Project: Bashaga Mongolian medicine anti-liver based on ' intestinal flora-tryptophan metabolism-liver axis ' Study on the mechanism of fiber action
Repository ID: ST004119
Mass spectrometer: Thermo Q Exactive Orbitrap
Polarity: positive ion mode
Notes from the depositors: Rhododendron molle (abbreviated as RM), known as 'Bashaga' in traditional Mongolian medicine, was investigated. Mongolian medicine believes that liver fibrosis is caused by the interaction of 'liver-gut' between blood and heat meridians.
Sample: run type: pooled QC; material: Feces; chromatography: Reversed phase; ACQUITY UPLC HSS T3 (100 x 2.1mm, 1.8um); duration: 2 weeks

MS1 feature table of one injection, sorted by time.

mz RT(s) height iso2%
127.0506 133 2.3e5 -
158.0449 133 2.3e5 -
109.0765 133 2.0e5 -
210.0876 133 1.8e5 -
277.1801 133 1.8e5 -
121.0401 136 1.7e6 -
274.1035 136 8.2e5 -
206.1389 136 5.5e5 -
124.0349 136 5.3e5 -
176.0557 136 1.9e5 -
171.0766 138 3.8e5 -
139.9823 138 2.0e5 -
331.9159 138 2.0e5 -
155.9747 140 2.2e6 -
171.1494 140 1.7e6 -
172.9774 140 1.1e6 -
128.1074 140 8.4e5 -
126.9723 140 8.0e5 -
142.9670 140 7.6e5 -
140.9515 140 7.6e5 -
223.9886 140 7.2e5 -
231.0978 140 6.2e5 -
176.9721 140 5.8e5 -
173.9851 140 4.1e5 -
186.9565 140 4.0e5 -
455.1890 140 3.7e5 -
169.9776 140 2.7e5 -
211.1192 140 2.2e5 -
112.9673 140 1.9e5 -
252.1809 140 1.7e5 -
402.1975 140 1.6e5 -
118.1231 142 3.7e5 -
303.1554 144 1.4e6 -
224.1396 144 5.3e5 -
150.0270 144 3.2e5 -
188.0920 146 2.4e6 -
144.1022 146 2.3e6 -
248.1495 146 2.2e6 -
200.1033 146 2.2e6 -
138.0432 146 2.1e6 -
227.1029 146 1.9e6 -
262.1288 146 1.8e6 -
130.0502 146 1.8e6 -
168.0658 146 1.7e6 -
134.0604 146 1.7e6 -
150.0777 146 1.7e6 -
274.0923 146 1.7e6 -
329.1710 146 1.6e6 -
212.0921 146 1.6e6 -
195.1132 146 1.6e6 -
289.1397 146 1.6e6 -
223.1080 146 1.4e6 -
218.0848 146 1.4e6 -
236.9708 146 1.3e6 -
273.1448 146 1.3e6 -
186.1240 146 1.3e6 -
286.1288 146 1.3e6 -
238.0712 146 1.3e6 -
154.0977 146 1.2e6 -
200.1284 146 1.2e6 -
269.1610 146 1.2e6 -
171.1131 146 1.2e6 -
303.1189 146 1.2e6 -
174.1129 146 1.2e6 -
283.1292 146 1.1e6 -
202.1189 146 1.1e6 -
190.1076 146 1.1e6 -
268.1181 146 1.1e6 -
214.1439 146 1.1e6 -
242.1026 146 1.0e6 -
123.0557 146 1.0e6 -
231.1342 146 1.0e6 -
181.0974 146 1.0e6 -
199.1081 146 9.6e5 -
226.0713 146 9.6e5 -
256.1183 146 9.5e5 -
174.0764 146 9.3e5 -
245.1135 146 9.1e5 -
114.0554 146 9.0e5 -
211.1081 146 9.0e5 -
126.0917 146 8.1e5 -
305.1345 146 8.0e5 -
156.0771 146 8.0e5 -
426.1974 146 7.9e5 -
140.1072 146 7.9e5 -
291.1379 146 7.7e5 -
318.1550 146 7.7e5 -
280.1756 146 7.6e5 -
393.2860 146 7.6e5 -
302.1349 146 7.5e5 -
254.1138 146 7.5e5 -
371.1822 146 7.5e5 -
266.0886 146 6.9e5 -
158.1179 146 6.7e5 -
128.0709 146 6.6e5 -
228.0981 146 6.4e5 -
320.1454 146 6.2e5 -
232.1005 146 6.1e5 -
304.1394 146 6.1e5 -
234.0984 146 6.0e5 -
124.0761 146 5.8e5 -
246.0975 146 5.8e5 -
175.1192 146 5.7e5 -
266.1501 146 5.5e5 -
187.1445 146 5.3e5 -
140.0344 146 5.2e5 -
230.1502 146 5.2e5 -
296.0992 146 4.9e5 -
294.1549 146 4.8e5 -
256.0818 146 4.7e5 -
268.1296 146 4.6e5 -
331.1613 146 4.5e5 -
228.0870 146 4.5e5 -
317.2185 146 4.4e5 -
147.1130 146 4.4e5 -
292.1397 146 4.1e5 -
122.0604 146 4.0e5 -
336.1656 146 3.7e5 -
236.1032 146 3.7e5 -
282.1198 146 3.6e5 -
333.1657 146 3.5e5 -
262.1399 146 3.5e5 -
145.0498 146 2.6e5 -
272.1243 148 2.5e6 -
213.1237 148 1.8e6 -
274.1400 148 1.6e6 -
268.0932 148 1.5e6 -
244.1294 148 1.4e6 -
233.1499 148 1.3e6 -
215.1029 148 1.3e6 -
291.1552 148 1.1e6 -
304.1506 148 1.1e6 -
300.1446 148 1.1e6 -
202.1441 148 1.1e6 -
282.1338 148 8.9e5 -
342.1662 148 8.6e5 -
201.1237 148 8.3e5 -
190.0713 148 8.1e5 -
314.1713 148 7.7e5 -
155.0341 148 7.1e5 -
303.1661 148 6.7e5 -
186.1128 148 6.6e5 -
205.1186 148 5.9e5 -
197.0926 148 5.5e5 -
276.1559 148 5.4e5 -
236.1132 148 5.0e5 -
284.0992 148 4.9e5 -
110.0606 148 4.5e5 -
148.0607 148 4.3e5 -
288.1194 148 3.6e5 -
317.1710 148 3.5e5 -
159.1131 148 3.2e5 -
172.0608 148 3.1e5 -
361.1721 148 2.9e5 -
119.0496 151 2.4e6 -
172.1083 151 2.4e6 -
260.1971 151 2.3e6 -
227.1393 151 2.1e6 -
167.1182 151 2.1e6 -
190.1440 151 1.9e6 -
137.1076 151 1.9e6 -
246.1451 151 1.8e6 -
288.2032 151 1.8e6 -
300.1921 151 1.4e6 -
240.0869 151 1.4e6 -
497.1982 151 1.4e6 -
313.1761 151 1.2e6 -
121.0652 151 1.2e6 -
286.1400 151 1.1e6 -
257.1499 151 1.0e6 -
175.1080 151 9.4e5 -
126.0554 151 8.7e5 -
270.1339 151 8.5e5 -
242.1137 151 8.4e5 -
324.1921 151 7.8e5 -
294.2177 151 7.7e5 -
226.1189 151 7.7e5 -
258.1451 151 7.5e5 -
246.1238 151 7.1e5 -
216.1597 151 7.0e5 -
278.1601 151 6.9e5 -
129.1026 151 6.4e5 -
287.1241 151 6.2e5 -
271.1293 151 5.4e5 -
254.1866 151 5.4e5 -
218.1027 151 5.3e5 -
284.1244 151 4.9e5 -
180.0658 151 4.9e5 -
114.0667 151 4.7e5 -
167.0820 151 4.6e5 -
232.1295 151 4.4e5 -
316.1015 151 4.3e5 -
254.1502 151 3.9e5 -
320.1818 151 3.8e5 -
333.1769 151 3.8e5 -
157.0975 151 3.2e5 -
255.0978 151 3.0e5 -
294.1186 153 2.5e6 -
229.1186 153 1.8e6 -
224.1284 153 1.8e6 -
212.1032 153 1.7e6 -
160.0971 153 1.7e6 -
214.1189 153 1.5e6 -
262.1111 153 1.2e6 -
218.1390 153 1.1e6 -
198.0765 153 9.2e5 -
298.1764 153 9.0e5 -
256.1294 153 8.9e5 -
142.0866 153 8.1e5 -
342.1551 153 7.9e5 -
127.0393 153 7.0e5 -
257.1136 153 6.7e5 -
240.1345 153 6.5e5 -
185.0924 153 6.0e5 -
283.1406 153 5.6e5 -
230.1026 153 5.4e5 -
232.0270 153 5.1e5 -
357.1659 153 4.7e5 -
153.0660 153 4.6e5 -
298.1400 153 4.6e5 -
216.0870 153 4.2e5 -
369.1663 153 3.5e5 -
176.0921 153 3.4e5 -
166.0503 155 2.3e6 -
148.0396 155 1.2e6 -
253.0821 155 1.0e6 -
275.1241 155 1.0e6 -
194.0815 155 9.6e5 -
269.1137 155 8.1e5 -
216.1346 155 6.9e5 -
183.1131 155 6.6e5 -
354.2027 155 6.4e5 -
208.0971 155 6.2e5 -
282.1453 155 5.9e5 -
284.1608 155 5.8e5 -
210.0765 155 5.7e5 -
296.1609 155 5.3e5 -
294.1816 155 5.3e5 -
301.1399 155 4.1e5 -
328.1505 155 3.9e5 -
355.1869 157 2.1e6 -
228.1346 157 2.0e6 -
245.1501 157 1.6e6 -
513.3078 157 1.3e6 -
285.1448 157 1.1e6 -
310.1763 157 1.0e6 -
318.1662 157 9.7e5 -
184.1084 157 9.7e5 -
204.1237 157 9.1e5 -
260.1496 157 8.6e5 -
154.0866 157 8.0e5 -
239.1029 157 6.9e5 -
169.0975 157 6.8e5 -
238.1077 157 6.8e5 -
318.2026 157 6.3e5 -
300.1559 157 6.2e5 -
264.1345 157 6.2e5 -
265.1186 157 6.0e5 -
185.1288 157 5.9e5 -
207.1132 157 5.9e5 -
173.1289 157 5.2e5 -
344.1818 157 4.4e5 -
285.1561 157 4.4e5 -
317.1822 157 4.3e5 -
168.1022 157 4.3e5 -
299.1245 157 4.2e5 -
213.0873 157 3.8e5 -
293.1136 157 3.7e5 -
296.1503 157 3.6e5 -
193.0976 157 3.4e5 -
251.1029 157 3.1e5 -
385.1971 157 2.4e5 -
281.1499 159 2.4e6 -
297.1450 159 2.3e6 -
225.1237 159 2.1e6 -
167.0567 159 2.0e6 -
253.1550 159 1.8e6 -
254.1390 159 1.7e6 -
252.1232 159 1.6e6 -
354.1521 159 1.5e6 -
181.1339 159 1.3e6 -
111.9689 159 1.3e6 -
231.1454 159 1.3e6 -
234.1240 159 1.2e6 -
280.1659 159 1.1e6 -
295.1293 159 1.1e6 -
288.1922 159 1.0e6 -
346.1975 159 9.5e5 -
241.1185 159 9.2e5 -
270.1451 159 9.2e5 -
241.1549 159 9.2e5 -
332.1817 159 7.4e5 -
272.1609 159 7.1e5 -
238.1440 159 6.9e5 -
266.1389 159 6.7e5 -
312.1451 159 6.7e5 -
279.1014 159 6.7e5 -
287.1604 159 6.6e5 -
140.0708 159 6.6e5 -
259.1655 159 6.5e5 -
479.1878 159 6.5e5 -
353.1710 159 6.0e5 -
110.5220 159 5.6e5 -
341.1821 159 5.6e5 -
327.1554 159 5.3e5 -
330.1660 159 4.9e5 -
268.1660 159 4.7e5 -
312.1921 159 4.7e5 -
326.1711 159 4.6e5 -
312.1555 159 4.5e5 -
235.1079 159 4.4e5 -
343.1980 159 4.4e5 -
222.1125 159 4.3e5 -
289.1762 159 4.2e5 -
311.1240 159 4.1e5 -
212.1284 159 3.9e5 -
281.1136 159 3.6e5 -
302.1714 159 3.6e5 -
382.1976 159 3.2e5 -
193.1339 159 3.1e5 -
209.0924 159 3.1e5 -
304.1660 159 2.5e5 -
248.1144 161 1.9e6 -
208.1335 161 1.3e6 -
360.2135 161 1.1e6 -
343.1867 161 8.1e5 -
199.1445 161 7.7e5 -
200.0921 161 7.5e5 -
371.1928 161 7.3e5 -
329.1822 161 7.2e5 -
213.1601 161 6.6e5 -
228.1235 161 6.4e5 -
101.0603 161 6.3e5 -
206.1179 161 5.5e5 -
282.1816 161 5.4e5 -
322.1766 161 3.4e5 -
219.1342 163 2.4e6 -
149.0600 163 1.9e6 -
131.0495 163 1.4e6 -
355.1979 163 7.2e5 -
221.0923 163 5.5e5 -
338.1713 163 5.3e5 -
355.1501 163 5.0e5 -
107.0497 163 3.2e5 -
260.1132 163 2.8e5 -
154.0502 165 2.4e6 -
260.1608 165 1.8e6 -
202.1078 165 1.6e6 -
243.1343 165 1.5e6 -
237.1236 165 1.2e6 -
184.0972 165 1.1e6 -
110.5223 165 1.0e6 -
242.1501 165 9.6e5 -
148.1124 165 9.3e5 -
219.1132 165 8.9e5 -
218.0928 165 8.4e5 -
242.1004 165 8.2e5 -
175.1233 165 8.2e5 -
233.1288 165 7.4e5 -
362.2078 165 7.3e5 -
143.1182 165 7.1e5 -
389.2035 165 6.7e5 -
511.2922 165 5.9e5 -
125.9645 165 5.8e5 -
323.1604 165 5.4e5 -
236.1283 165 5.3e5 -
350.1713 165 4.9e5 -
326.2075 165 4.7e5 -
258.1340 165 4.6e5 -
348.1558 165 4.2e5 -
347.1924 165 3.9e5 -
315.1919 165 3.5e5 -
270.1928 165 3.3e5 -
307.1292 165 3.3e5 -
318.1455 165 3.0e5 -
116.0711 167 1.9e6 -
171.9932 167 1.4e6 -
339.1919 167 1.3e6 -
253.1187 167 1.2e6 -
216.1234 167 1.1e6 -
293.1498 167 9.1e5 -
302.1389 167 8.9e5 -
274.1766 167 8.4e5 -
299.1717 167 7.8e5 -
290.1714 167 7.2e5 -
235.1444 167 6.5e5 -
362.1715 167 5.9e5 -
255.1706 167 5.8e5 -
337.1760 167 5.8e5 -
280.1548 167 5.7e5 -
211.1444 167 5.6e5 -
366.1663 167 5.6e5 -
183.0769 167 5.4e5 -
214.1078 167 5.2e5 -
291.1344 167 5.1e5 -
340.1868 167 5.1e5 -
307.1656 167 4.9e5 -
309.1450 167 4.7e5 -
263.1032 167 4.5e5 -
325.1509 167 4.4e5 -
